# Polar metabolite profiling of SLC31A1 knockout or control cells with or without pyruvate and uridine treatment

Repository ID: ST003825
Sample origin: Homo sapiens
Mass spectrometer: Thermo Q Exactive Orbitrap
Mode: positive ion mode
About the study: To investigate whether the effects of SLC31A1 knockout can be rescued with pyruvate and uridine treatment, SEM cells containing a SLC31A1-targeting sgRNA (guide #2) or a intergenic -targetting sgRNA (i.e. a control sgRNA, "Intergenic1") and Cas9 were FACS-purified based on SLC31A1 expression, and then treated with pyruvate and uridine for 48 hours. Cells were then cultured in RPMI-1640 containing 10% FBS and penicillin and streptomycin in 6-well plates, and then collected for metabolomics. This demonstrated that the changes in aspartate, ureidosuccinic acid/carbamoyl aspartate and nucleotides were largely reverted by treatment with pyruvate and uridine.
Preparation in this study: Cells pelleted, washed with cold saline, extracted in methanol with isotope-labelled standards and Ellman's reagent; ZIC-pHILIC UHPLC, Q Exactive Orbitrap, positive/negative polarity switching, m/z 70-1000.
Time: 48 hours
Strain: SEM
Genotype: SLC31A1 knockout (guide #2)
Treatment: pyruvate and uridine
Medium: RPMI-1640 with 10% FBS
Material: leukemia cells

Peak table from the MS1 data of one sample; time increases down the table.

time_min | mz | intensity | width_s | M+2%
11.92 | 420.084 | 3.3e4 | 9 | -
11.92 | 128.071 | 2.8e4 | 277 | -
11.92 | 514.103 | 2.8e4 | 116 | -
11.95 | 585.127 | 6.6e4 | 23 | -
11.95 | 396.075 | 5.7e4 | 18 | -
11.95 | 636.158 | 2.9e4 | 8 | -
11.97 | 383.021 | 4.1e5 | 15 | -
11.97 | 362.082 | 1.1e5 | 14 | -
11.97 | 341.002 | 8.3e4 | 20 | -
11.97 | 649.096 | 7.8e4 | 20 | -
11.97 | 438.095 | 7.0e4 | 74 | -
11.97 | 269.029 | 5.3e4 | 26 | -
11.97 | 266.050 | 5.1e4 | 11 | -
11.97 | 618.146 | 5.0e4 | 34 | -
11.97 | 602.155 | 4.7e4 | 67 | -
11.97 | 475.107 | 3.8e4 | 52 | -
11.97 | 176.092 | 3.5e4 | 106 | -
11.97 | 420.020 | 3.2e4 | 18 | -
12.00 | 993.903 | 1.7e5 | 24 | -
12.00 | 455.102 | 1.1e5 | 61 | -
12.00 | 337.076 | 6.5e4 | 117 | -
12.00 | 536.007 | 6.4e4 | 20 | -
12.00 | 243.965 | 4.0e4 | 31 | -
12.00 | 607.110 | 3.8e4 | 35 | -
12.00 | 461.104 | 3.8e4 | 11 | -
12.00 | 189.179 | 3.7e4 | 60 | -
12.00 | 478.087 | 3.6e4 | 48 | -
12.00 | 540.100 | 3.5e4 | 14 | -
12.00 | 292.988 | 3.5e4 | 8 | -
12.00 | 482.113 | 3.4e4 | 75 | -
12.00 | 646.142 | 3.3e4 | 52 | -
12.02 | 165.087 | 3.6e5 | 6 | -
12.02 | 231.097 | 3.6e5 | 6 | -
12.02 | 258.110 | 3.2e5 | 6 | -
12.02 | 247.092 | 2.6e5 | 8 | -
12.02 | 203.103 | 2.2e5 | 8 | -
12.02 | 265.103 | 1.4e5 | 8 | -
12.02 | 216.087 | 1.4e5 | 15 | -
12.02 | 171.076 | 1.4e5 | 6 | -
12.02 | 606.083 | 1.2e5 | 14 | -
12.02 | 348.069 | 1.0e5 | 6 | -
12.02 | 201.087 | 9.2e4 | 12 | -
12.02 | 183.076 | 5.2e4 | 17 | -
12.02 | 186.076 | 5.2e4 | 25 | -
12.02 | 143.082 | 5.0e4 | 41 | -
12.02 | 554.132 | 3.5e4 | 58 | -
12.02 | 204.087 | 3.1e4 | 103 | -
12.02 | 168.066 | 2.9e4 | 15 | -
12.05 | 488.124 | 1.6e5 | 35 | -
12.05 | 208.045 | 7.5e4 | 26 | -
12.05 | 493.079 | 6.7e4 | 34 | -
12.05 | 337.134 | 5.4e4 | 23 | -
12.05 | 462.035 | 3.7e4 | 17 | -
12.05 | 567.115 | 3.7e4 | 109 | -
12.07 | 320.060 | 1.3e5 | 18 | -
12.07 | 342.042 | 6.0e4 | 17 | -
12.07 | 529.081 | 5.6e4 | 58 | -
12.07 | 557.125 | 3.8e4 | 9 | -
12.07 | 175.181 | 3.7e4 | 75 | -
12.07 | 383.060 | 3.5e4 | 28 | -
12.07 | 433.038 | 2.8e4 | 12 | -
12.10 | 405.043 | 1.6e5 | 17 | -
12.10 | 382.077 | 1.4e5 | 17 | -
12.10 | 404.046 | 3.9e4 | 15 | -
12.10 | 427.025 | 3.8e4 | 15 | -
12.10 | 508.129 | 3.7e4 | 17 | -
12.10 | 549.109 | 3.6e4 | 109 | -
12.10 | 523.129 | 3.1e4 | 12 | -
12.12 | 399.091 | 2.0e5 | 15 | -
12.12 | 483.991 | 1.9e5 | 17 | -
12.12 | 546.988 | 4.2e4 | 18 | -
12.12 | 381.081 | 4.0e4 | 15 | -
12.12 | 489.086 | 4.0e4 | 60 | -
12.15 | 463.071 | 1.8e5 | 18 | -
12.15 | 505.959 | 8.5e4 | 20 | -
12.15 | 501.028 | 3.0e4 | 14 | -
12.18 | 328.074 | 2.4e5 | 11 | -
12.18 | 263.087 | 2.2e5 | 12 | -
12.18 | 468.097 | 6.2e4 | 34 | -
12.18 | 539.118 | 4.6e4 | 18 | -
12.18 | 351.150 | 4.5e4 | 11 | -
12.18 | 397.097 | 3.5e4 | 18 | -
12.18 | 409.058 | 3.4e4 | 29 | -
12.18 | 519.097 | 3.3e4 | 74 | -
12.20 | 485.053 | 1.5e5 | 17 | -
12.20 | 344.048 | 4.9e4 | 9 | -
12.20 | 560.123 | 4.0e4 | 18 | -
12.20 | 500.124 | 3.1e4 | 67 | -
12.23 | 407.042 | 4.2e5 | 15 | -
12.23 | 423.016 | 6.4e4 | 15 | -
12.23 | 321.044 | 4.5e4 | 37 | -
12.23 | 433.059 | 4.2e4 | 41 | -
12.23 | 367.049 | 3.9e4 | 18 | -
12.23 | 578.134 | 3.2e4 | 26 | -
12.23 | 617.944 | 3.1e4 | 26 | -
12.23 | 327.031 | 2.8e4 | 23 | -
12.25 | 189.160 | 2.3e5 | 17 | -
12.25 | 515.101 | 3.2e4 | 101 | -
12.25 | 429.023 | 3.1e4 | 11 | -
12.28 | 396.091 | 3.8e4 | 32 | -
12.28 | 706.078 | 2.9e4 | 9 | -
12.30 | 601.123 | 6.4e4 | 37 | -
12.30 | 589.099 | 2.8e4 | 29 | -
12.33 | 397.086 | 1.2e5 | 25 | -
12.33 | 405.063 | 4.7e4 | 75 | -
12.33 | 450.087 | 4.7e4 | 75 | -
12.33 | 531.097 | 3.2e4 | 71 | -
12.36 | 475.068 | 8.1e4 | 46 | -
12.36 | 191.139 | 5.6e4 | 57 | -
12.36 | 157.170 | 4.6e4 | 121 | -
12.36 | 386.109 | 2.8e4 | 31 | -
12.38 | 424.101 | 2.7e5 | 12 | -
12.38 | 584.140 | 5.9e4 | 38 | -
12.38 | 510.120 | 3.3e4 | 9 | -
12.41 | 453.087 | 8.6e4 | 29 | -
12.41 | 280.113 | 5.0e4 | 17 | -
12.43 | 540.101 | 4.1e4 | 29 | -
12.43 | 630.147 | 3.8e4 | 41 | -
12.46 | 423.076 | 4.1e4 | 55 | -
12.48 | 115.087 | 8.7e4 | 25 | -
12.48 | 511.091 | 3.5e4 | 46 | -
12.48 | 451.049 | 3.2e4 | 25 | -
12.48 | 429.063 | 2.7e4 | 45 | -
12.51 | 116.071 | 3.8e5 | 25 | -
12.51 | 339.054 | 3.2e5 | 14 | -
12.51 | 446.094 | 1.5e5 | 18 | -
12.51 | 369.248 | 1.2e5 | 22 | -
12.51 | 384.112 | 5.7e4 | 15 | -
12.51 | 445.058 | 4.2e4 | 85 | -
12.54 | 363.055 | 1.9e5 | 15 | -
12.54 | 380.081 | 9.5e4 | 17 | -
12.54 | 377.010 | 4.7e4 | 14 | -
12.54 | 411.052 | 4.5e4 | 20 | -
12.54 | 445.097 | 4.4e4 | 22 | -
12.54 | 362.041 | 3.2e4 | 12 | -
12.54 | 433.038 | 3.0e4 | 31 | -
12.56 | 406.097 | 1.3e5 | 20 | -
12.56 | 385.037 | 1.0e5 | 15 | -
12.56 | 408.112 | 9.7e4 | 15 | -
12.56 | 456.097 | 4.8e4 | 23 | -
12.56 | 345.043 | 3.5e4 | 15 | -
12.56 | 434.127 | 3.4e4 | 15 | -
12.56 | 401.010 | 3.4e4 | 18 | -
12.61 | 551.125 | 5.5e4 | 18 | -
12.61 | 377.031 | 5.2e4 | 15 | -
12.61 | 405.026 | 3.2e4 | 18 | -
12.61 | 144.077 | 2.8e4 | 26 | -
12.64 | 598.067 | 1.0e5 | 15 | -
12.64 | 396.075 | 4.8e4 | 22 | -
12.64 | 250.038 | 4.0e4 | 15 | -
12.64 | 456.041 | 3.6e4 | 34 | -
12.66 | 405.008 | 8.5e4 | 15 | -
12.66 | 603.023 | 3.8e4 | 11 | -
12.69 | 331.029 | 1.3e5 | 17 | -
12.69 | 534.131 | 8.8e4 | 35 | -
12.69 | 394.096 | 5.6e4 | 17 | -
12.69 | 470.039 | 3.1e4 | 12 | -
12.69 | 416.082 | 3.0e4 | 40 | -
12.71 | 393.003 | 9.7e4 | 17 | -
12.74 | 386.995 | 9.1e4 | 15 | -
12.74 | 539.087 | 3.2e4 | 31 | -
12.77 | 347.071 | 1.3e5 | 15 | -
12.77 | 498.109 | 6.6e4 | 69 | -
12.77 | 600.139 | 4.3e4 | 92 | -
12.77 | 442.084 | 3.9e4 | 14 | -
12.79 | 144.102 | 1.5e5 | 25 | -
12.79 | 557.072 | 2.9e4 | 65 | -
12.82 | 552.120 | 4.0e4 | 28 | -
12.82 | 535.093 | 3.7e4 | 54 | -
12.84 | 161.128 | 4.3e5 | 22 | -
12.84 | 520.104 | 6.3e4 | 26 | -
12.84 | 443.094 | 3.4e4 | 65 | -
12.87 | 243.158 | 2.8e4 | 15 | -
12.89 | 556.140 | 4.8e4 | 14 | -
12.89 | 368.081 | 4.3e4 | 29 | -
12.89 | 295.040 | 3.0e4 | 19 | -
12.95 | 172.982 | 7.7e4 | 20 | -
12.95 | 377.010 | 3.6e4 | 22 | -
12.97 | 339.054 | 1.5e5 | 29 | -
12.97 | 356.081 | 1.3e5 | 20 | -
12.97 | 533.114 | 3.7e4 | 40 | -
13.00 | 383.019 | 3.2e4 | 28 | -
13.00 | 386.092 | 2.8e4 | 17 | -
13.02 | 292.066 | 7.8e4 | 14 | -
13.02 | 373.036 | 4.0e4 | 32 | -
13.02 | 175.144 | 2.8e4 | 26 | -
13.02 | 158.118 | 2.8e4 | 335 | -
13.08 | 391.047 | 4.2e4 | 20 | -
13.13 | 234.982 | 8.9e4 | 23 | -
13.13 | 457.058 | 3.2e4 | 53 | -
13.13 | 255.097 | 2.8e4 | 59 | -
13.15 | 338.071 | 1.5e5 | 19 | -
13.15 | 343.026 | 8.7e4 | 19 | -
13.20 | 988.699 | 3.6e4 | 28 | -
13.26 | 411.052 | 2.8e4 | 17 | -
13.28 | 347.071 | 8.9e4 | 14 | -
13.28 | 204.106 | 3.0e4 | 62 | -
13.31 | 380.129 | 4.9e4 | 12 | -
13.31 | 464.003 | 2.8e4 | 14 | -
13.33 | 276.071 | 2.6e5 | 12 | -
13.33 | 385.071 | 7.7e4 | 14 | -
13.33 | 660.170 | 4.9e4 | 9 | -
13.33 | 988.582 | 4.9e4 | 15 | -
13.33 | 425.139 | 4.7e4 | 11 | -
13.33 | 176.034 | 4.1e4 | 11 | -
13.33 | 654.128 | 3.7e4 | 19 | -
13.33 | 152.034 | 3.6e4 | 12 | -
13.33 | 98.096 | 3.6e4 | 218 | -
13.33 | 988.642 | 3.6e4 | 26 | -
13.33 | 687.104 | 3.5e4 | 9 | -
13.33 | 156.029 | 2.8e4 | 19 | -
13.36 | 203.103 | 3.2e5 | 56 | -
13.36 | 100.087 | 2.7e5 | 124 | -
13.36 | 194.045 | 2.7e5 | 12 | -
13.36 | 366.039 | 2.3e5 | 12 | -
13.36 | 212.055 | 2.1e5 | 12 | -
13.36 | 286.055 | 1.7e5 | 12 | -
13.36 | 230.113 | 1.6e5 | 146 | -
13.36 | 258.061 | 1.2e5 | 12 | -
13.36 | 441.134 | 6.5e4 | 11 | -
13.36 | 339.102 | 5.3e4 | 12 | -
13.36 | 240.050 | 5.0e4 | 12 | -
13.36 | 422.035 | 4.9e4 | 15 | -
13.36 | 362.029 | 4.6e4 | 12 | -
13.36 | 166.050 | 4.4e4 | 15 | -
13.36 | 388.021 | 4.0e4 | 12 | -
13.36 | 382.014 | 3.8e4 | 14 | -
13.36 | 129.018 | 3.1e4 | 12 | -
13.36 | 400.053 | 3.1e4 | 9 | -
13.36 | 681.095 | 3.1e4 | 9 | -
13.36 | 73.902 | 3.0e4 | 8 | -
13.36 | 320.108 | 2.9e4 | 6 | -
13.38 | 456.097 | 7.6e4 | 20 | -
13.38 | 481.081 | 7.1e4 | 22 | -
13.38 | 222.040 | 3.7e4 | 9 | -
13.38 | 461.053 | 3.0e4 | 28 | -
13.38 | 266.113 | 2.8e4 | 56 | -
13.41 | 407.053 | 3.3e4 | 15 | -
13.44 | 503.064 | 5.9e4 | 40 | -
13.56 | 246.181 | 1.4e5 | 20 | -
13.56 | 191.077 | 3.2e4 | 22 | -
13.59 | 154.124 | 1.1e5 | 19 | -
13.59 | 136.100 | 5.4e4 | 20 | -
13.59 | 84.081 | 4.0e4 | 26 | -
13.59 | 199.091 | 3.8e4 | 25 | -
13.62 | 90.094 | 3.8e4 | 19 | -
13.64 | 714.972 | 3.7e4 | 23 | -
13.67 | 131.090 | 5.4e4 | 23 | -
13.67 | 412.071 | 4.7e4 | 19 | -
13.67 | 393.003 | 4.7e4 | 20 | -
13.67 | 137.116 | 4.5e4 | 23 | -
13.67 | 386.995 | 3.0e4 | 22 | -
13.69 | 366.065 | 3.3e5 | 19 | -
13.69 | 371.020 | 1.4e5 | 19 | -
13.69 | 779.512 | 7.9e4 | 19 | -
13.69 | 349.039 | 6.8e4 | 22 | -
13.69 | 394.096 | 3.5e4 | 14 | -
13.69 | 857.661 | 3.2e4 | 9 | -
13.69 | 461.358 | 3.1e4 | 137 | -
13.69 | 857.562 | 3.0e4 | 28 | -
13.69 | 119.090 | 2.9e4 | 176 | -
13.80 | 779.329 | 3.6e4 | 19 | -
13.80 | 127.050 | 2.9e4 | 262 | -
13.82 | 714.805 | 6.3e4 | 19 | -
13.87 | 281.029 | 3.0e4 | 25 | -
13.90 | 560.106 | 5.8e4 | 22 | -
13.90 | 396.075 | 3.3e4 | 29 | -
13.93 | 70.065 | 1.2e5 | 8 | -
13.93 | 714.638 | 9.8e4 | 11 | -
13.93 | 343.026 | 6.8e4 | 11 | -
13.93 | 779.694 | 6.4e4 | 20 | -
13.93 | 779.603 | 5.7e4 | 23 | -
13.93 | 321.044 | 5.0e4 | 15 | -
13.93 | 779.785 | 4.4e4 | 12 | -
13.93 | 401.031 | 4.2e4 | 29 | -
13.95 | 715.055 | 4.8e4 | 12 | -
13.95 | 126.128 | 3.5e4 | 220 | -
13.98 | 709.642 | 3.9e4 | 18 | -
13.98 | 857.261 | 3.1e4 | 33 | -
13.98 | 110.060 | 2.9e4 | 168 | -
13.98 | 484.092 | 2.8e4 | 34 | -
13.98 | 714.387 | 2.8e4 | 14 | -
14.00 | 779.421 | 4.8e4 | 20 | -
14.00 | 779.875 | 3.1e4 | 17 | -
14.03 | 175.057 | 1.4e5 | 28 | -
14.03 | 185.118 | 7.6e4 | 14 | -
14.03 | 714.722 | 6.3e4 | 32 | -
14.03 | 627.116 | 4.3e4 | 18 | -
14.03 | 159.096 | 4.1e4 | 22 | -
14.03 | 228.232 | 3.2e4 | 288 | -
14.03 | 198.149 | 3.1e4 | 255 | -
14.03 | 251.047 | 2.8e4 | 42 | -
14.05 | 175.125 | 2.0e5 | 23 | -
14.05 | 175.108 | 1.5e5 | 23 | -
14.05 | 238.115 | 7.6e4 | 23 | -
14.05 | 175.106 | 7.5e4 | 26 | -
14.05 | 714.471 | 3.9e4 | 32 | -
14.05 | 175.138 | 3.3e4 | 18 | -
14.05 | 277.200 | 2.9e4 | 246 | -
14.05 | 87.079 | 2.8e4 | 12 | -
14.08 | 175.111 | 3.3e5 | 17 | -
14.08 | 113.107 | 3.2e5 | 391 | -
14.08 | 175.127 | 3.2e5 | 23 | -
14.08 | 111.092 | 2.7e5 | 369 | -
14.08 | 175.182 | 1.3e5 | 18 | -
14.08 | 163.071 | 8.0e4 | 108 | -
14.08 | 175.104 | 5.4e4 | 18 | -
14.08 | 73.063 | 4.3e4 | 20 | -
14.08 | 248.123 | 4.0e4 | 59 | -
14.08 | 237.081 | 3.8e4 | 22 | -
14.08 | 828.419 | 3.5e4 | 18 | -
14.08 | 74.023 | 3.4e4 | 22 | -
14.08 | 96.081 | 2.9e4 | 121 | -
14.08 | 706.219 | 2.9e4 | 9 | -
14.11 | 116.071 | 1.5e5 | 31 | -
14.11 | 138.105 | 1.1e5 | 12 | -
14.11 | 253.096 | 1.0e5 | 25 | -
14.11 | 75.075 | 7.2e4 | 20 | -
14.11 | 218.186 | 6.8e4 | 40 | -
14.11 | 714.554 | 6.4e4 | 57 | -
14.11 | 210.196 | 6.4e4 | 368 | -
14.11 | 219.109 | 6.3e4 | 20 | -
14.11 | 187.131 | 4.9e4 | 23 | -
14.11 | 235.057 | 4.2e4 | 17 | -
14.11 | 393.289 | 3.7e4 | 407 | -
14.11 | 349.229 | 3.5e4 | 9 | -
14.11 | 445.977 | 3.4e4 | 240 | -
14.11 | 185.060 | 3.1e4 | 25 | -
14.13 | 70.065 | 2.6e5 | 22 | -
14.13 | 219.083 | 1.9e5 | 18 | -
14.13 | 175.180 | 1.4e5 | 12 | -
14.13 | 175.059 | 1.0e5 | 19 | -
14.13 | 179.090 | 5.3e4 | 20 | -
14.13 | 213.075 | 5.3e4 | 17 | -
14.13 | 124.041 | 4.4e4 | 141 | -
14.13 | 227.183 | 4.2e4 | 146 | -
14.13 | 371.211 | 3.5e4 | 14 | -
14.13 | 193.159 | 2.9e4 | 161 | -
14.16 | 184.130 | 1.7e5 | 23 | -
14.16 | 167.104 | 1.3e5 | 17 | -
14.16 | 185.119 | 7.9e4 | 23 | -
14.16 | 157.108 | 7.1e4 | 23 | -
14.16 | 391.051 | 4.8e4 | 25 | -
14.16 | 229.199 | 4.7e4 | 214 | -
14.16 | 229.091 | 4.6e4 | 22 | -
14.16 | 122.084 | 3.5e4 | 23 | -
14.16 | 185.193 | 3.2e4 | 22 | -
14.16 | 152.071 | 3.1e4 | 336 | -
14.16 | 175.136 | 3.1e4 | 20 | -
14.16 | 331.001 | 3.0e4 | 32 | -
14.16 | 155.107 | 2.9e4 | 150 | -
14.18 | 185.136 | 7.1e4 | 18 | -
14.18 | 170.118 | 4.3e4 | 410 | -
14.18 | 87.079 | 3.1e4 | 11 | -
14.18 | 227.212 | 2.9e4 | 229 | -
14.21 | 207.109 | 1.4e5 | 20 | -
14.21 | 138.105 | 8.3e4 | 15 | -
14.21 | 313.143 | 4.8e4 | 454 | -
14.23 | 146.165 | 3.0e5 | 104 | -
14.23 | 521.063 | 9.2e4 | 19 | -
14.23 | 828.084 | 4.8e4 | 19 | -
14.23 | 175.134 | 4.1e4 | 23 | -
14.23 | 214.180 | 3.8e4 | 287 | -
14.23 | 136.039 | 3.2e4 | 26 | -
14.23 | 237.196 | 3.1e4 | 184 | -
14.26 | 200.165 | 2.8e4 | 195 | -
14.31 | 152.047 | 1.7e5 | 520 | -
14.31 | 154.044 | 6.4e4 | 451 | -
14.31 | 186.196 | 4.8e4 | 341 | -
14.31 | 222.112 | 3.1e4 | 336 | -
14.36 | 88.076 | 3.3e5 | 393 | -
14.36 | 714.889 | 3.7e4 | 11 | -
14.44 | 185.165 | 3.2e4 | 324 | -
14.52 | 189.135 | 1.1e5 | 23 | -
14.52 | 419.061 | 5.0e4 | 14 | -
14.52 | 531.059 | 4.0e4 | 53 | -
14.52 | 168.123 | 2.8e4 | 171 | -
14.54 | 526.103 | 7.4e4 | 39 | -
14.57 | 710.359 | 3.3e4 | 60 | -
14.65 | 129.066 | 6.0e4 | 108 | -
14.70 | 456.937 | 9.2e4 | 22 | -
14.70 | 145.170 | 2.7e4 | 109 | -
14.73 | 190.119 | 5.5e4 | 40 | -
14.73 | 294.227 | 3.2e4 | 342 | -
14.83 | 257.933 | 7.5e4 | 22 | -
14.85 | 262.888 | 3.0e4 | 17 | -
14.88 | 311.178 | 4.4e4 | 326 | -
14.93 | 97.991 | 3.3e4 | 268 | -
14.98 | 505.063 | 4.5e4 | 14 | -
15.04 | 221.113 | 3.5e4 | 37 | -
15.17 | 498.109 | 5.4e4 | 17 | -
15.19 | 798.993 | 5.7e4 | 26 | -
15.19 | 163.133 | 4.7e4 | 396 | -
15.27 | 184.181 | 1.6e5 | 465 | -
15.27 | 156.149 | 3.1e4 | 250 | -
15.29 | 146.165 | 3.7e5 | 14 | -
15.29 | 159.149 | 6.4e4 | 291 | -
15.29 | 284.196 | 4.8e4 | 124 | -
15.29 | 315.174 | 4.4e4 | 301 | -
15.29 | 296.045 | 3.4e4 | 34 | -
